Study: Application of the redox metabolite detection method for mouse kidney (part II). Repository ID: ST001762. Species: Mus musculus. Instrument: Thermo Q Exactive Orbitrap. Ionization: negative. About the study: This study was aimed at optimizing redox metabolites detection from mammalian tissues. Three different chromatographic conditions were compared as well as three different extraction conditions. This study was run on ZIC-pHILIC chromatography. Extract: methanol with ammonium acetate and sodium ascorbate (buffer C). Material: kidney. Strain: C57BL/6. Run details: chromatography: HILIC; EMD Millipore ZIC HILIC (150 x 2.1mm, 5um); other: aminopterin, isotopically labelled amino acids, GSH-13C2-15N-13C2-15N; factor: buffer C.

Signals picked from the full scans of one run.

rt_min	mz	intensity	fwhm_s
2.14	407.221	1.0e5	6
2.14	226.181	9.5e4	22
2.14	438.300	8.9e4	15
2.14	116.934	8.5e4	12
2.14	318.039	7.6e4	9
2.14	387.203	7.3e4	4
2.14	333.008	7.3e4	9
2.14	290.618	7.3e4	7
2.14	698.489	7.2e4	9
2.14	642.489	7.1e4	19
2.14	468.250	7.1e4	10
2.14	201.113	6.9e4	10
2.14	295.228	6.9e4	4
2.14	290.143	6.9e4	4
2.16	244.155	2.7e5	7
2.16	554.311	2.4e5	14
2.16	494.325	2.3e5	15
2.16	568.363	1.6e5	15
2.16	570.378	8.3e4	9
2.16	200.129	4.8e5	10
2.16	202.091	4.5e5	7
2.16	155.108	3.3e5	12
2.16	183.103	3.2e5	12
2.16	210.114	2.3e5	9
2.16	127.113	1.6e5	10
2.16	540.330	1.5e5	13
2.16	806.596	1.3e5	10
2.16	343.192	1.2e5	11
2.16	96.970	1.1e5	23
2.16	458.313	7.2e4	15
2.16	84.843	6.8e4	28
2.16	387.255	6.3e4	4
2.16	602.310	6.2e4	12
2.19	96.977	3.5e5	79
2.19	412.117	2.3e5	6
2.19	287.197	1.4e5	4
2.19	369.313	1.2e5	12
2.19	639.399	1.1e5	12
2.19	233.075	9.0e4	10
2.19	96.985	8.5e4	7
2.19	302.161	7.9e4	9
2.19	542.310	7.8e4	12
2.19	227.129	7.1e4	19
2.19	157.051	7.1e4	23
2.19	450.263	6.8e4	12
2.21	395.054	1.5e5	9
2.21	464.278	7.7e4	10
2.21	198.114	2.8e5	10
2.21	242.140	2.0e5	8
2.21	257.096	1.3e5	9
2.21	431.218	1.2e5	18
2.21	398.328	1.1e5	15
2.21	271.191	8.8e4	5
2.21	207.139	8.2e4	15
2.21	166.041	8.0e4	9
2.21	871.660	7.7e4	18
2.21	125.097	7.6e4	10
2.21	229.144	7.5e4	12
2.21	432.297	7.3e4	10
2.21	806.502	7.1e4	9
2.21	227.071	6.9e4	9
2.23	495.329	6.3e4	15
2.24	242.176	6.0e5	7
2.24	301.158	4.6e5	10
2.24	141.092	2.5e5	15
2.24	361.202	1.7e5	8
2.24	303.138	1.3e5	7
2.24	200.075	1.1e5	6
2.24	153.092	9.3e4	21
2.24	142.100	8.9e4	7
2.24	825.553	7.5e4	13
2.24	169.992	7.3e4	52
2.24	88.988	6.7e4	15
2.24	239.048	6.6e4	6
2.26	320.151	1.1e5	9
2.26	345.207	8.3e4	18
2.26	187.007	3.3e5	7
2.26	277.156	2.0e5	10
2.26	102.056	1.4e5	25
2.26	305.161	8.6e4	9
2.26	213.150	7.7e4	15
2.26	127.040	6.8e4	21
2.26	139.076	6.4e4	7
2.26	239.129	6.4e4	15
2.29	186.114	6.1e5	9
2.29	256.155	1.9e5	11
2.29	359.187	1.1e5	10
2.29	793.548	8.8e4	12
2.29	252.080	7.3e4	12
2.29	246.992	6.4e4	10
2.29	269.176	6.1e4	6
2.30	341.281	4.3e5	12
2.30	240.124	8.7e4	6
2.31	398.102	5.7e5	9
2.31	95.980	4.8e5	76
2.31	159.103	2.4e5	16
2.31	245.096	2.0e5	8
2.31	136.040	2.0e5	10
2.31	199.134	1.5e5	16
2.31	188.075	1.0e5	7
